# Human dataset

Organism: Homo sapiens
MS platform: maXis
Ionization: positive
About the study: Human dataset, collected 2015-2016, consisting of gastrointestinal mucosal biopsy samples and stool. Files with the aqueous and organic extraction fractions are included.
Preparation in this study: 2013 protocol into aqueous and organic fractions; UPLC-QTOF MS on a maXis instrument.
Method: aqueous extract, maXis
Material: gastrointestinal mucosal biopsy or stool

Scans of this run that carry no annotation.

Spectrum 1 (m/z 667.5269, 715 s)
117.092 ... 11, 139.120 ... 8, 169.193 ... 15, 175.132 ... 11, 184.068 ... 9
191.128 ... 8, 213.223 ... 9, 233.097 ... 8, 301.267 ... 10, 420.879 ... 7
478.321 ... 8, 481.253 ... 8, 540.000 ... 14, 620.258 ... 8, 622.020 ... 100
623.031 ... 12, 624.025 ... 10, 650.651 ... 8

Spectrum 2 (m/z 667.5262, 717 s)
97.104 ... 6, 169.198 ... 11, 184.098 ... 7, 207.027 ... 7, 213.225 ... 9
301.265 ... 8, 432.271 ... 6, 460.993 ... 6, 477.990 ... 6, 497.271 ... 7
539.996 ... 14, 558.008 ... 8, 571.189 ... 7, 621.010 ... 6, 622.021 ... 100
623.021 ... 20, 624.008 ... 7, 624.053 ... 10

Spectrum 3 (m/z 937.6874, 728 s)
147.081 ... 3, 184.075 ... 5, 233.746 ... 4, 257.270 ... 4, 311.169 ... 3
322.034 ... 4, 338.176 ... 3, 371.071 ... 3, 374.786 ... 4, 391.166 ... 4
437.010 ... 3, 478.341 ... 4, 595.073 ... 3, 632.321 ... 3, 674.096 ... 4
841.385 ... 4, 872.239 ... 3, 937.690 ... 100

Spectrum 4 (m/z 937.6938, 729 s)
120.078 ... 4, 136.078 ... 5, 169.141 ... 4, 177.110 ... 4, 184.079 ... 5
185.135 ... 4, 213.225 ... 4, 302.279 ... 4, 303.293 ... 5, 314.116 ... 5
322.203 ... 4, 335.223 ... 4, 351.260 ... 4, 385.928 ... 4, 490.599 ... 4
671.408 ... 5, 759.575 ... 4, 937.693 ... 100

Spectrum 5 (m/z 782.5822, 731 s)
146.985 ... 46, 184.077 ... 100, 185.079 ... 3, 577.529 ... 12, 578.531 ... 5
597.490 ... 4, 598.503 ... 2, 599.511 ... 17, 600.515 ... 12, 721.496 ... 3
723.505 ... 21, 724.511 ... 9, 725.516 ... 3, 780.565 ... 3, 782.582 ... 29

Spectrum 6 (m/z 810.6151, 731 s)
146.984 ... 19, 184.077 ... 100, 185.080 ... 6, 603.544 ... 6, 625.529 ... 10
626.533 ... 8, 749.523 ... 11, 750.522 ... 5, 808.596 ... 12, 810.615 ... 8

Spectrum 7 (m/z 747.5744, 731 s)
135.118 ... 2, 184.076 ... 44, 185.079 ... 6, 186.086 ... 2, 212.138 ... 2
240.257 ... 1, 241.256 ... 1, 247.255 ... 2, 309.312 ... 2, 339.295 ... 2
389.352 ... 1, 603.546 ... 3, 604.552 ... 2, 605.562 ... 14, 606.562 ... 5
607.556 ... 3, 746.042 ... 2, 747.573 ... 100

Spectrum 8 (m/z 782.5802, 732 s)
123.119 ... 2, 125.002 ... 3, 146.984 ... 63, 184.077 ... 100, 239.239 ... 2
467.258 ... 4, 577.530 ... 17, 578.531 ... 7, 597.493 ... 4, 598.502 ... 3
599.510 ... 26, 600.512 ... 15, 601.521 ... 3, 723.504 ... 22, 724.506 ... 12
725.511 ... 4, 780.563 ... 4, 782.580 ... 30

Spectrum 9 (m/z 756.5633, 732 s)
125.001 ... 2, 146.984 ... 15, 184.076 ... 100, 185.078 ... 2, 441.245 ... 2
551.513 ... 6, 552.515 ... 3, 573.495 ... 6, 574.500 ... 3, 697.491 ... 6
698.494 ... 4, 756.563 ... 10

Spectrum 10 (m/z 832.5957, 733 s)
118.081 ... 5, 146.984 ... 46, 164.992 ... 5, 184.077 ... 24, 185.081 ... 6
341.312 ... 15, 469.276 ... 6, 489.251 ... 11, 627.542 ... 8, 628.547 ... 11
629.549 ... 5, 649.526 ... 100, 650.533 ... 35, 651.536 ... 12, 773.522 ... 48
774.524 ... 32, 775.532 ... 8, 832.597 ... 77

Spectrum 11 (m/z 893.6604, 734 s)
103.116 ... 2, 129.097 ... 2, 130.106 ... 3, 170.199 ... 2, 203.097 ... 2
237.029 ... 2, 238.286 ... 2, 291.000 ... 2, 385.989 ... 2, 391.946 ... 2
446.122 ... 2, 599.550 ... 2, 697.565 ... 2, 724.489 ... 2, 756.549 ... 3
851.293 ... 2, 868.664 ... 2, 893.659 ... 100

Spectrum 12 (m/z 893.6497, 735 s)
146.983 ... 3, 146.999 ... 2, 184.076 ... 2, 228.130 ... 2, 241.257 ... 2
247.953 ... 2, 305.973 ... 4, 306.991 ... 2, 352.421 ... 2, 421.181 ... 2
521.035 ... 2, 571.005 ... 2, 756.537 ... 2, 801.024 ... 2, 862.877 ... 2
887.486 ... 2, 891.701 ... 2, 893.650 ... 100

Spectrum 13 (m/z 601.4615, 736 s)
107.866 ... 2, 134.135 ... 2, 157.099 ... 2, 171.114 ... 2, 183.146 ... 2
184.070 ... 2, 265.166 ... 2, 271.256 ... 2, 274.916 ... 2, 287.013 ... 2
348.714 ... 2, 419.217 ... 3, 436.173 ... 2, 446.152 ... 2, 511.546 ... 2
563.185 ... 2, 577.528 ... 2, 601.462 ... 100

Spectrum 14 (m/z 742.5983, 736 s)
104.104 ... 8, 120.078 ... 6, 124.997 ... 8, 169.192 ... 15, 184.072 ... 100
185.079 ... 8, 186.079 ... 7, 204.085 ... 7, 213.220 ... 6, 214.223 ... 7
265.249 ... 6, 301.272 ... 10, 339.287 ... 6, 384.744 ... 6, 603.527 ... 24
604.532 ... 8, 605.547 ... 36, 742.594 ... 6

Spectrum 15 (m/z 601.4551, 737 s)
137.127 ... 3, 146.969 ... 4, 161.854 ... 3, 166.979 ... 4, 187.000 ... 3
221.112 ... 3, 259.916 ... 4, 264.296 ... 4, 387.258 ... 4, 397.072 ... 3
406.979 ... 3, 487.130 ... 3, 562.335 ... 4, 574.810 ... 4, 588.010 ... 3
597.407 ... 4, 599.415 ... 3, 601.457 ... 100

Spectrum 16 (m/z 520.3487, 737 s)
148.859 ... 20, 153.961 ... 25, 167.062 ... 18, 170.932 ... 22, 184.070 ... 32
251.041 ... 21, 256.009 ... 21, 265.247 ... 19, 273.172 ... 24, 280.930 ... 23
307.105 ... 51, 308.109 ... 28, 333.182 ... 30, 363.169 ... 100, 364.177 ... 29
419.227 ... 24, 421.235 ... 26, 475.294 ... 19

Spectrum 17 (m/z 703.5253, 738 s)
97.107 ... 2, 110.104 ... 2, 159.983 ... 2, 163.149 ... 2, 170.004 ... 2
184.070 ... 12, 257.264 ... 2, 285.293 ... 2, 313.273 ... 2, 338.186 ... 4
339.285 ... 2, 356.208 ... 2, 479.158 ... 2, 499.991 ... 2, 563.531 ... 2
633.492 ... 2, 700.569 ... 2, 703.525 ... 100

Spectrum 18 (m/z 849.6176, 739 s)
123.080 ... 3, 183.145 ... 2, 184.071 ... 9, 202.128 ... 2, 275.969 ... 3
323.212 ... 2, 353.038 ... 2, 478.310 ... 2, 502.305 ... 3, 504.337 ... 2
520.258 ... 4, 570.553 ... 2, 604.836 ... 2, 661.604 ... 3, 662.599 ... 2
783.574 ... 3, 785.567 ... 3, 849.618 ... 100

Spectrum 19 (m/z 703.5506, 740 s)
149.139 ... 1, 184.027 ... 2, 184.075 ... 6, 184.110 ... 1, 218.818 ... 1
266.119 ... 1, 313.285 ... 2, 338.204 ... 1, 339.294 ... 2, 340.209 ... 1
363.298 ... 1, 364.215 ... 1, 384.057 ... 1, 468.376 ... 1, 497.177 ... 1
563.522 ... 2, 563.554 ... 1, 703.550 ... 100

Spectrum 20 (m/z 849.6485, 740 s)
129.104 ... 1, 184.079 ... 2, 244.125 ... 1, 252.273 ... 1, 329.313 ... 2
380.094 ... 1, 387.915 ... 2, 407.344 ... 1, 504.359 ... 2, 526.701 ... 1
545.009 ... 2, 577.526 ... 1, 693.839 ... 2, 782.585 ... 2, 783.593 ... 2
846.160 ... 1, 846.694 ... 2, 849.648 ... 100

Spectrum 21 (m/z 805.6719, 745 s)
125.011 ... 5, 137.109 ... 3, 146.995 ... 24, 149.146 ... 5, 184.089 ... 62
208.151 ... 4, 285.036 ... 3, 331.246 ... 4, 497.334 ... 3, 603.596 ... 12
604.593 ... 6, 621.534 ... 5, 625.571 ... 11, 626.580 ... 12, 661.669 ... 5
747.812 ... 3, 749.570 ... 11, 805.672 ... 100

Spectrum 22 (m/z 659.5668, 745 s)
63.092 ... 3, 179.203 ... 3, 227.177 ... 3, 228.966 ... 4, 313.023 ... 3
321.270 ... 4, 336.914 ... 4, 351.272 ... 3, 357.172 ... 3, 377.260 ... 3
388.266 ... 3, 471.527 ... 3, 514.142 ... 4, 517.035 ... 3, 526.074 ... 3
599.449 ... 3, 657.230 ... 3, 659.568 ... 100

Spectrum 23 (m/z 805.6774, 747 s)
146.995 ... 12, 147.079 ... 2, 167.191 ... 2, 168.094 ... 2, 184.090 ... 40
417.389 ... 2, 504.395 ... 4, 506.408 ... 2, 524.293 ... 3, 534.004 ... 2
603.594 ... 7, 625.572 ... 10, 626.579 ... 3, 661.683 ... 2, 749.582 ... 3
750.581 ... 4, 772.263 ... 2, 805.677 ... 100

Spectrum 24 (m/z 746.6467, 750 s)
109.112 ... 3, 111.126 ... 8, 184.092 ... 100, 185.099 ... 5, 193.211 ... 3
247.268 ... 10, 248.271 ... 8, 264.295 ... 4, 265.278 ... 8, 267.296 ... 5
308.328 ... 9, 310.337 ... 3, 339.323 ... 5, 603.595 ... 7, 604.598 ... 10
605.612 ... 89, 606.616 ... 43, 607.617 ... 10

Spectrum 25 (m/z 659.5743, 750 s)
159.023 ... 2, 229.168 ... 2, 321.271 ... 2, 323.288 ... 2, 331.138 ... 2
347.253 ... 2, 385.019 ... 2, 397.305 ... 3, 419.164 ... 3, 433.960 ... 2
441.997 ... 2, 461.179 ... 3, 492.357 ... 2, 499.235 ... 2, 533.075 ... 2
579.199 ... 2, 599.106 ... 2, 659.575 ... 100

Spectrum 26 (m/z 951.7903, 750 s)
138.071 ... 4, 146.999 ... 14, 173.140 ... 4, 177.122 ... 4, 184.093 ... 8
185.105 ... 5, 337.309 ... 4, 350.867 ... 4, 370.255 ... 4, 403.270 ... 4
502.379 ... 6, 558.293 ... 4, 723.562 ... 4, 749.575 ... 6, 809.664 ... 4
810.654 ... 5, 811.677 ... 4, 951.793 ... 100

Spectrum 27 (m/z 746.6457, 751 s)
95.095 ... 6, 109.113 ... 5, 135.132 ... 5, 137.145 ... 10, 184.092 ... 73
185.096 ... 6, 264.294 ... 4, 265.284 ... 5, 267.295 ... 7, 308.328 ... 6
310.339 ... 5, 339.318 ... 6, 603.596 ... 4, 604.603 ... 11, 605.611 ... 100
606.615 ... 44, 607.618 ... 14, 744.673 ... 4

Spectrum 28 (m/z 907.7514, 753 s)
117.102 ... 3, 167.118 ... 3, 173.156 ... 3, 184.090 ... 3, 215.114 ... 3
244.943 ... 3, 283.047 ... 5, 301.090 ... 3, 304.014 ... 3, 306.006 ... 51
307.003 ... 6, 308.005 ... 5, 311.011 ... 3, 604.583 ... 5, 605.598 ... 4
691.530 ... 3, 822.822 ... 3, 907.750 ... 100

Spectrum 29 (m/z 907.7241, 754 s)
174.039 ... 2, 184.085 ... 3, 282.998 ... 2, 284.014 ... 2, 285.303 ... 2
304.011 ... 2, 306.000 ... 24, 307.001 ... 6, 308.001 ... 2, 322.042 ... 3
338.925 ... 2, 502.367 ... 3, 603.564 ... 4, 605.604 ... 2, 623.539 ... 3
630.319 ... 2, 757.443 ... 2, 907.723 ... 100

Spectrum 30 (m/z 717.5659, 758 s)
97.071 ... 5, 124.998 ... 5, 133.025 ... 5, 165.796 ... 5, 184.077 ... 100
184.124 ... 6, 185.082 ... 9, 247.259 ... 6, 265.276 ... 6, 272.270 ... 5
320.115 ... 5, 339.292 ... 7, 412.883 ... 6, 445.324 ... 6, 478.333 ... 7
538.529 ... 6, 579.547 ... 16, 717.565 ... 100

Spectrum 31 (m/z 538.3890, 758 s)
135.119 ... 12, 149.030 ... 13, 163.150 ... 13, 169.199 ... 14, 197.050 ... 12
198.128 ... 15, 216.946 ... 12, 221.203 ... 13, 290.171 ... 12, 313.738 ... 12
333.224 ... 15, 338.221 ... 13, 352.102 ... 13, 363.036 ... 12, 441.228 ... 12
497.290 ... 12, 536.342 ... 13, 538.387 ... 100

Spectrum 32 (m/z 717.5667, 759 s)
70.084 ... 4, 95.089 ... 3, 125.003 ... 5, 184.077 ... 96, 264.285 ... 6
265.272 ... 6, 272.054 ... 5, 283.838 ... 4, 318.311 ... 4, 339.294 ... 5
482.952 ... 4, 539.532 ... 5, 557.546 ... 5, 561.142 ... 4, 576.513 ... 3
577.519 ... 5, 579.542 ... 8, 717.566 ... 100

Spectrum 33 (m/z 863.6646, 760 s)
113.136 ... 3, 175.136 ... 3, 184.077 ... 8, 263.241 ... 4, 302.287 ... 5
304.016 ... 3, 463.932 ... 5, 502.339 ... 5, 503.349 ... 4, 506.372 ... 5
521.609 ... 3, 603.547 ... 7, 604.561 ... 7, 605.559 ... 4, 625.521 ... 4
749.504 ... 6, 808.596 ... 4, 863.667 ... 100

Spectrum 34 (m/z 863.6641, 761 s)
46.987 ... 3, 184.077 ... 8, 331.322 ... 3, 424.475 ... 3, 463.921 ... 3
478.332 ... 3, 502.340 ... 5, 506.386 ... 3, 514.266 ... 3, 526.345 ... 3
535.087 ... 3, 552.266 ... 3, 562.282 ... 4, 564.528 ... 3, 603.544 ... 6
604.548 ... 3, 749.540 ... 3, 863.662 ... 100

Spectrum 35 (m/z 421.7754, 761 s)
116.987 ... 26, 125.003 ... 35, 153.027 ... 50, 157.016 ... 46, 163.018 ... 85
170.998 ... 56, 174.992 ... 42, 184.078 ... 100, 184.989 ... 57, 185.016 ... 68
189.009 ... 31, 191.040 ... 42, 199.004 ... 36, 199.030 ... 41, 201.000 ... 48
258.006 ... 29, 334.179 ... 30, 337.182 ... 33

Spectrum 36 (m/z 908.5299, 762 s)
104.113 ... 8, 135.133 ... 6, 183.074 ... 6, 264.924 ... 6, 303.992 ... 8
305.989 ... 100, 306.995 ... 10, 324.003 ... 6, 454.932 ... 6, 455.937 ... 8
478.349 ... 7, 502.353 ... 6, 506.367 ... 7, 519.260 ... 6, 603.544 ... 8
605.552 ... 8, 808.598 ... 12, 908.529 ... 42

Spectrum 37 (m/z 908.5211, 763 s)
149.938 ... 5, 186.892 ... 6, 220.056 ... 5, 242.916 ... 7, 283.018 ... 5
303.992 ... 13, 305.986 ... 100, 306.988 ... 19, 307.984 ... 13, 322.021 ... 5
346.013 ... 7, 363.128 ... 5, 502.344 ... 5, 503.147 ... 6, 505.349 ... 7
506.375 ... 6, 623.520 ... 6, 908.526 ... 40

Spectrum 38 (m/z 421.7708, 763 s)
98.983 ... 25, 125.000 ... 25, 127.008 ... 22, 131.002 ... 38, 143.000 ... 25
153.023 ... 42, 156.986 ... 28, 163.017 ... 100, 169.038 ... 26, 171.000 ... 26
172.995 ... 23, 173.013 ... 32, 181.026 ... 32, 184.076 ... 78, 189.009 ... 47
199.007 ... 42, 199.029 ... 31, 334.175 ... 29

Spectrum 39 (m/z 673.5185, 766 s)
133.033 ... 7, 135.120 ... 8, 147.113 ... 6, 163.016 ... 8, 184.073 ... 10
186.077 ... 6, 200.019 ... 6, 204.082 ... 8, 242.042 ... 6, 264.266 ... 7
282.278 ... 7, 327.201 ... 7, 333.288 ... 7, 481.289 ... 6, 533.938 ... 7
581.375 ... 7, 585.585 ... 7, 673.519 ... 100

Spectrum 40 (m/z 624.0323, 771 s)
331.954 ... 3, 351.959 ... 2, 393.969 ... 4, 413.975 ... 3, 415.972 ... 2
455.985 ... 3, 475.990 ... 4, 477.988 ... 5, 540.005 ... 15, 541.008 ... 2
558.015 ... 4, 622.028 ... 100, 624.033 ... 3

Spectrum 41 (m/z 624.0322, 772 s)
331.953 ... 2, 393.970 ... 4, 413.974 ... 3, 415.971 ... 3, 455.986 ... 4
475.993 ... 4, 477.986 ... 7, 540.004 ... 13, 558.013 ... 5, 622.027 ... 100
624.031 ... 3

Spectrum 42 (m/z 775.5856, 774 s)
124.995 ... 5, 135.101 ... 4, 155.008 ... 5, 184.072 ... 100, 184.107 ... 5
185.076 ... 15, 204.087 ... 4, 339.286 ... 4, 361.259 ... 5, 392.295 ... 5
413.299 ... 5, 507.579 ... 5, 617.617 ... 4, 631.568 ... 8, 688.598 ... 5
715.850 ... 5, 773.596 ... 5, 775.586 ... 48

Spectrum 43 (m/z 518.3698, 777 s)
117.090 ... 12, 126.965 ... 12, 223.999 ... 10, 230.033 ... 13, 232.143 ... 12
249.066 ... 15, 305.126 ... 30, 307.106 ... 17, 308.107 ... 10, 338.283 ... 10
361.191 ... 100, 362.195 ... 16, 363.167 ... 17, 363.197 ... 12, 364.182 ... 10
417.252 ... 36, 418.255 ... 19, 473.312 ... 38

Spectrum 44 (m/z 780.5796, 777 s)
105.066 ... 7, 146.981 ... 11, 184.071 ... 100, 185.076 ... 8, 294.307 ... 10
307.298 ... 8, 308.296 ... 7, 315.261 ... 10, 387.283 ... 11, 389.301 ... 63
390.306 ... 13, 392.287 ... 15, 577.501 ... 6, 597.475 ... 9, 599.497 ... 6
639.564 ... 8, 723.481 ... 7, 777.579 ... 8

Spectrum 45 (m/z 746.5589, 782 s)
95.082 ... 4, 109.101 ... 4, 112.121 ... 4, 123.115 ... 4, 137.134 ... 4
184.070 ... 63, 185.074 ... 7, 247.241 ... 5, 265.250 ... 10, 266.249 ... 3
267.263 ... 5, 308.290 ... 6, 339.281 ... 5, 603.516 ... 4, 604.530 ... 3
605.541 ... 100, 606.543 ... 46, 607.545 ... 7

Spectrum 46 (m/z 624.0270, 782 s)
393.965 ... 3, 415.966 ... 3, 455.981 ... 2, 475.986 ... 3, 477.981 ... 6
539.998 ... 13, 541.000 ... 3, 558.006 ... 5, 622.021 ... 100, 624.024 ... 3

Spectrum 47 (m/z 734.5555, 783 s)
100.049 ... 2, 104.104 ... 3, 115.145 ... 3, 124.999 ... 8, 165.158 ... 2
184.070 ... 100, 185.071 ... 12, 289.186 ... 3, 298.144 ... 3, 339.283 ... 3
340.288 ... 4, 472.471 ... 2, 472.817 ... 3, 516.096 ... 3, 572.539 ... 3
731.553 ... 4, 732.558 ... 10, 734.564 ... 10

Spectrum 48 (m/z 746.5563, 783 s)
121.099 ... 8, 123.113 ... 6, 135.115 ... 10, 184.070 ... 84, 185.074 ... 6
247.238 ... 4, 265.247 ... 10, 266.252 ... 6, 267.265 ... 8, 308.293 ... 7
309.293 ... 4, 310.301 ... 5, 339.285 ... 9, 341.301 ... 9, 603.528 ... 10
605.540 ... 100, 606.541 ... 57, 607.545 ... 12

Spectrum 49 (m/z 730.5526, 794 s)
111.119 ... 16, 121.099 ... 14, 124.079 ... 14, 125.100 ... 15, 135.118 ... 16
155.006 ... 20, 184.069 ... 100, 287.128 ... 16, 307.294 ... 16, 337.267 ... 22
339.278 ... 84, 339.318 ... 18, 340.278 ... 25, 392.278 ... 19, 502.311 ... 14
589.538 ... 27, 591.512 ... 15, 661.155 ... 17

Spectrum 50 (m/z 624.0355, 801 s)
331.953 ... 3, 393.971 ... 4, 413.979 ... 2, 415.971 ... 2, 455.989 ... 3
475.993 ... 4, 477.990 ... 7, 540.008 ... 14, 541.012 ... 3, 558.018 ... 4
622.031 ... 100, 624.035 ... 3

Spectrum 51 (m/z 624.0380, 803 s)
351.961 ... 2, 393.972 ... 3, 455.989 ... 3, 475.994 ... 3, 477.990 ... 5
540.008 ... 12, 541.012 ... 2, 558.020 ... 4, 622.033 ... 100, 624.035 ... 3

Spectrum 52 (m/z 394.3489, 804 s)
106.064 ... 1, 116.969 ... 1, 120.860 ... 1, 134.098 ... 17, 135.101 ... 2
174.987 ... 2, 176.985 ... 1, 184.985 ... 1, 189.009 ... 1, 195.067 ... 1
210.125 ... 1, 213.042 ... 1, 322.255 ... 6, 323.262 ... 4, 324.262 ... 2
346.002 ... 1, 349.248 ... 1, 394.349 ... 100

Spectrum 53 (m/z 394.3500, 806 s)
106.066 ... 1, 133.091 ... 1, 134.097 ... 13, 135.101 ... 1, 282.222 ... 1
322.255 ... 3, 323.262 ... 4, 324.263 ... 1, 394.350 ... 100

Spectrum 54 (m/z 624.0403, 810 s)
331.957 ... 3, 393.977 ... 4, 413.982 ... 3, 415.978 ... 2, 455.992 ... 4
475.998 ... 4, 477.996 ... 6, 540.014 ... 15, 541.014 ... 3, 558.023 ... 6
622.037 ... 100, 624.042 ... 3

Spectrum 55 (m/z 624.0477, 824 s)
331.962 ... 2, 393.981 ... 4, 413.985 ... 2, 415.982 ... 3, 455.998 ... 3
476.003 ... 3, 478.000 ... 7, 540.018 ... 19, 558.029 ... 7, 622.044 ... 100
624.048 ... 2

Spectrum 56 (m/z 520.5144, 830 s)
93.075 ... 12, 119.026 ... 11, 123.111 ... 9, 135.125 ... 11, 158.966 ... 10
163.133 ... 11, 190.979 ... 12, 194.994 ... 11, 207.135 ... 10, 231.188 ... 12
242.860 ... 9, 255.139 ... 11, 262.252 ... 10, 264.272 ... 100, 265.274 ... 34
358.137 ... 12, 490.510 ... 10, 497.047 ... 10

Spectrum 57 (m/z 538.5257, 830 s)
252.273 ... 19, 253.275 ... 4, 264.272 ... 100, 265.277 ... 20, 280.260 ... 2
282.283 ... 17, 283.285 ... 8, 284.287 ... 3, 520.511 ... 5, 535.330 ... 2

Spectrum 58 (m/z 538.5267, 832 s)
93.964 ... 3, 97.066 ... 3, 97.105 ... 3, 135.116 ... 3, 252.271 ... 6
253.275 ... 3, 256.272 ... 4, 264.104 ... 3, 264.273 ... 100, 265.275 ... 25
270.326 ... 3, 282.282 ... 17, 283.283 ... 8, 301.226 ... 3, 427.142 ... 3
427.187 ... 3, 490.495 ... 3, 536.617 ... 4

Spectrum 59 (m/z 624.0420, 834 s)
331.957 ... 2, 393.977 ... 3, 413.980 ... 4, 415.977 ... 2, 455.992 ... 3
476.000 ... 4, 477.995 ... 5, 540.012 ... 12, 558.023 ... 4, 622.036 ... 100
624.041 ... 3

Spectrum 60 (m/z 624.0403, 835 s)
331.957 ... 2, 393.971 ... 3, 455.992 ... 2, 475.997 ... 3, 477.994 ... 6
540.010 ... 14, 541.014 ... 2, 558.019 ... 5, 622.034 ... 100
